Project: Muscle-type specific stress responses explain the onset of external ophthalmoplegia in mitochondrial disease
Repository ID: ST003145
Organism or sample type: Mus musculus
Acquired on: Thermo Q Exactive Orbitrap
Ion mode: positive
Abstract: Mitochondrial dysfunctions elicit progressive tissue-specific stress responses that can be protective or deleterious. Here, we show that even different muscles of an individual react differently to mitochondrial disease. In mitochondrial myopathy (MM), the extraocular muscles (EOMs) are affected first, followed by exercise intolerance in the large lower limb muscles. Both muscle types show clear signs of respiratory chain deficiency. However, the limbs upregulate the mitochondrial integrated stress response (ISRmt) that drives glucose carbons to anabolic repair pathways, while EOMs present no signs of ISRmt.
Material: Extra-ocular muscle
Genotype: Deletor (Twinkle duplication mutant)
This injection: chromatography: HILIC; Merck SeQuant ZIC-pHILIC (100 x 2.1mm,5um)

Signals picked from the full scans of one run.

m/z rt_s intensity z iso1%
58.065 832 2.2e5 - -
344.840 832 1.5e5 - -
290.800 832 1.0e5 - -
122.945 833 3.6e5 - -
59.061 834 1.7e6 - -
338.806 834 2.4e5 - -
360.814 835 3.8e5 - -
322.858 835 2.1e5 - -
284.838 835 1.5e5 - -
216.868 837 1.8e6 - -
138.919 837 7.8e5 - -
218.866 837 4.0e5 - -
234.834 837 2.1e5 - -
203.223 837 1.8e5 - -
176.887 837 1.1e5 - -
354.780 838 3.4e5 - -
460.770 838 2.1e5 - -
382.796 838 1.2e5 - -
306.774 838 1.0e5 - -
398.770 839 1.7e5 - -
176.867 840 2.1e5 - -
176.864 840 1.4e5 - -
622.727 840 1.3e5 - -
422.814 840 1.1e5 - -
83.060 841 1.8e6 - -
79.990 841 8.3e5 - -
64.016 841 7.1e5 - -
376.788 841 6.2e5 - -
260.858 841 6.1e5 - -
250.808 841 3.5e5 - -
58.065 841 2.0e5 - -
214.850 841 2.0e5 - -
153.958 841 1.3e5 - -
522.770 841 1.2e5 - -
156.042 841 1.2e5 - -
152.920 841 1.0e5 - -
252.806 841 9.4e4 - -
298.813 842 1.6e6 1 3
232.842 842 1.5e6 - -
212.852 842 8.9e5 - -
61.040 842 5.2e5 - -
378.786 842 2.6e5 - -
538.745 842 1.8e5 - -
140.918 842 1.4e5 - -
118.090 842 1.4e5 - -
118.082 842 1.3e5 - -
356.778 842 1.3e5 - -
314.787 844 1.7e6 - -
180.871 844 6.3e5 - -
176.165 844 4.4e5 1 10
476.744 844 3.2e5 - -
370.754 844 3.0e5 - -
438.788 844 2.2e5 - -
262.856 844 1.5e5 - -
243.981 844 9.9e4 - -
234.840 845 4.3e5 - -
372.752 845 1.4e5 - -
276.832 846 1.4e6 - -
138.919 846 8.1e5 - -
278.830 846 4.5e5 - -
175.144 846 3.5e5 1 13
176.882 846 2.7e5 - -
238.876 846 2.1e5 - -
638.700 846 1.4e5 - -
340.830 846 1.3e5 - -
362.811 846 1.1e5 - -
316.785 847 5.8e5 - -
338.832 847 5.3e5 - -
177.879 847 3.8e5 - -
194.877 847 2.6e5 - -
250.843 847 2.1e5 - -
414.744 847 1.8e5 - -
478.742 847 1.3e5 - -
234.865 847 1.3e5 - -
179.877 847 1.0e5 - -
332.789 847 1.0e5 - -
318.783 847 1.0e5 - -
98.926 847 1.0e5 - -
176.868 848 2.7e5 - -
118.082 850 1.1e5 - -
301.152 852 1.9e5 - -
137.980 852 1.4e5 - -
94.933 852 1.1e5 - -
59.061 854 1.7e6 - -
250.051 854 7.8e5 - -
90.055 854 6.8e5 - -
61.040 854 6.0e5 - -
136.022 854 4.7e5 - -
139.123 854 4.1e5 - -
69.045 854 3.9e5 - -
176.868 854 2.7e5 - -
277.095 854 1.9e5 - -
157.134 854 1.0e5 - -
236.149 857 1.1e5 - -
58.065 860 1.9e5 - -
61.040 861 5.8e5 - -
118.091 863 1.1e5 - -
126.103 865 1.6e6 1 9
109.076 865 1.2e5 - -
118.082 865 1.2e5 - -
58.065 866 2.1e5 - -
114.066 871 2.4e6 - -
126.103 871 1.5e6 - -
61.040 873 5.7e5 - -
58.065 874 1.8e5 - -
204.154 877 4.5e5 - -
139.123 877 3.8e5 - -
106.086 878 2.5e5 - -
61.040 882 5.3e5 - -
90.091 886 6.1e5 - -
58.065 886 1.8e5 - -
131.118 886 9.2e4 - -
58.065 895 1.7e5 - -
59.061 896 1.4e6 - -
78.956 896 4.8e5 - -
139.018 897 8.3e5 - -
136.022 899 3.6e5 - -
347.229 899 1.8e5 1 16
298.187 899 1.6e5 1 15
189.160 904 1.6e6 1 9
118.082 904 9.8e4 - -
133.097 905 1.4e6 - -
104.107 905 7.3e5 - -
69.045 905 3.2e5 - -
62.060 907 1.8e6 - -
191.139 907 3.8e5 1 9
204.134 907 1.3e5 - -
116.071 911 6.7e5 - -
136.022 911 3.8e5 - -
177.087 911 2.3e5 - -
133.097 913 1.8e6 - -
218.150 913 3.5e5 1 12
115.087 913 2.5e5 - -
171.053 913 1.5e5 - -
132.077 915 8.0e5 - -
134.101 916 1.0e5 - -
179.128 917 9.1e5 2 18
357.249 920 8.8e5 1 18
61.040 922 5.6e5 - -
105.104 924 1.5e5 - -
58.065 926 5.5e5 - -
63.064 927 1.8e5 - -
83.060 928 1.3e6 - -
104.134 928 9.2e4 - -
59.061 929 1.5e6 - -
58.065 930 8.1e5 - -
118.083 932 2.1e5 - -
166.064 932 1.0e5 - -
218.892 932 9.8e4 - -
157.097 933 6.4e5 1 10
179.128 933 4.0e5 - -
124.041 933 1.4e5 - -
83.060 934 1.3e6 - -
104.078 934 2.3e5 - -
325.160 934 1.4e5 - -
104.103 935 1.2e6 - -
102.091 935 3.6e5 - -
139.123 936 4.9e5 - -
148.097 936 4.2e5 - -
144.102 936 2.2e5 - -
199.084 936 1.1e5 - -
58.065 937 1.2e6 1 4
61.040 937 6.2e5 - -
136.022 937 5.2e5 - -
59.061 939 1.5e6 - -
72.081 939 4.5e5 1 7
69.045 939 3.9e5 - -
371.315 939 1.5e5 1 28
88.076 940 8.7e5 - -
105.104 940 5.6e5 1 6
228.819 940 3.5e5 - -
162.132 940 1.3e5 - -
60.081 941 1.1e6 1 5
190.864 941 3.1e5 - -
59.073 941 2.9e5 - -
174.890 941 1.1e5 - -
104.104 942 1.4e6 - -
104.112 942 6.2e5 - -
104.116 942 2.5e5 - -
212.846 942 1.9e5 - -
83.060 943 1.4e6 - -
82.053 943 3.3e5 - -
106.086 943 3.1e5 - -
161.128 944 1.5e6 - -
104.118 944 2.3e5 - -
104.098 944 1.7e5 - -
104.104 946 1.1e6 - -
83.060 947 1.4e6 - -
104.111 947 1.2e6 - -
75.100 947 7.8e5 - -
118.091 947 1.6e5 - -
189.135 948 1.3e6 1 8
59.061 949 1.4e6 - -
104.079 949 1.3e5 - -
104.136 950 2.1e5 - -
104.112 952 3.5e5 - -
114.066 954 2.4e6 - -
180.105 955 1.2e6 1 8
61.040 955 6.2e5 - -
74.094 956 1.4e5 - -
